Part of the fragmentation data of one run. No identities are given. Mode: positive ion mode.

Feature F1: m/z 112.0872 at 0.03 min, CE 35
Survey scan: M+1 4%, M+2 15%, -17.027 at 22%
65.9085	59
71.0299	91
79.0550	65
86.0608	100
96.0809	96

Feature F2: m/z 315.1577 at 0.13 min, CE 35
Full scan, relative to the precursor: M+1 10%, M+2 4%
212.0947	100

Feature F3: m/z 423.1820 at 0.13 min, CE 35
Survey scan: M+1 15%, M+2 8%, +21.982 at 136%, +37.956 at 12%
212.0947	100

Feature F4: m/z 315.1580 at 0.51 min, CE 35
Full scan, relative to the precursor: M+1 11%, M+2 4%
212.0947	100

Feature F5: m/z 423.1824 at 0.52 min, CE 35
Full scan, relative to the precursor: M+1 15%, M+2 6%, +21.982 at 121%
212.0947	100

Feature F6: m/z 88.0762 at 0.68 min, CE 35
70.0656	6
72.0813	100

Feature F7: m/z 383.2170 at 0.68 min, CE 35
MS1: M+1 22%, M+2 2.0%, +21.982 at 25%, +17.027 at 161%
193.1333	100
212.0949	12
213.0982	11
313.1747	11

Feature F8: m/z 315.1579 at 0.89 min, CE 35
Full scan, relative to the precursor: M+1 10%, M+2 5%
212.0946	100

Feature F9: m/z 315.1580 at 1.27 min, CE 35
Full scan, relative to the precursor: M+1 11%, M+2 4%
212.0946	100

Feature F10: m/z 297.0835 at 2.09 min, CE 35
136.0614	100

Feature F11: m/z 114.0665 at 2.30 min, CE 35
69.0709	15
71.0297	13
72.0814	32
86.0609	20
96.0437	13
96.0815	24
114.0663	100

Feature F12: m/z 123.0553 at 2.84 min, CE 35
62.9905	11
77.0060	13
105.0370	100
123.0553	64

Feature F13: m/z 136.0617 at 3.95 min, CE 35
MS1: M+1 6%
119.0350	1
136.0615	100

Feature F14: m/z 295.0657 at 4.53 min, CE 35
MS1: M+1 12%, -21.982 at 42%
159.0274	100

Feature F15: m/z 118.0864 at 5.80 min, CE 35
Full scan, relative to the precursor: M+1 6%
72.0813	100

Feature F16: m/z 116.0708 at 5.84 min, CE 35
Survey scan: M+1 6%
70.0657	100
116.0706	44

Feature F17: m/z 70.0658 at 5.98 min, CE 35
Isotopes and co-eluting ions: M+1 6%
68.0500	1
70.0657	100

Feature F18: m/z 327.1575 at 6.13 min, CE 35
212.0945	100

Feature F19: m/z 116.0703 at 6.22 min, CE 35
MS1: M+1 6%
70.0657	100
116.0707	50

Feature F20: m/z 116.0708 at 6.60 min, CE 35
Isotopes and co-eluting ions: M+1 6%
70.0657	100
116.0707	52

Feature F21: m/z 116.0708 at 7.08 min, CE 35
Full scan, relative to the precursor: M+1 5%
70.0657	100
116.0707	49

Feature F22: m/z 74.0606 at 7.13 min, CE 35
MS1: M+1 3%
56.0502	43
57.0342	26
74.0605	100

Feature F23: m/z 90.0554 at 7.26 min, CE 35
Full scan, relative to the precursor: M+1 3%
61.9659	3
66.9999	3
72.0814	7
81.9807	3
90.0553	100

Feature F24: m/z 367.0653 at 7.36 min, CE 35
168.9903	7
172.9853	30
181.9856	94
186.0169	8
197.9807	6
199.9962	25
212.0947	100
233.0328	4
250.0593	11
262.0591	8
277.0699	6

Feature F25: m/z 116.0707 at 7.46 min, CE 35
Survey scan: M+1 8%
70.0657	100
116.0706	47

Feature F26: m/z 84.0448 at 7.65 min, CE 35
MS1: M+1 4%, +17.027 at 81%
56.0502	10
84.0448	100

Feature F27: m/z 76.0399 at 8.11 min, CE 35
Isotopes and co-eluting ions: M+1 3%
58.9956	9
65.7084	2
76.0397	100

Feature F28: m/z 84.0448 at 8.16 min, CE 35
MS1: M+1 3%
56.0502	9
84.0448	100

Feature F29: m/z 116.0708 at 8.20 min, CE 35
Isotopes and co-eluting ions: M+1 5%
70.0657	100
116.0706	49

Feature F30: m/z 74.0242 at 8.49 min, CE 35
51.9259	13
58.0659	82
58.9956	100
60.9526	13
68.8472	14
72.0175	14

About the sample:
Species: Saccharomyces cerevisiae
Acquired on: Thermo Q Exactive Orbitrap
Extract: 80% methanol
Material: yeast cells
Genotype: wild type
Medium: yeast Synthetic Complete Medium
Study: A pathogenic role for histone H3 copper reductase activity in a yeast model of Friedreich’s Ataxia
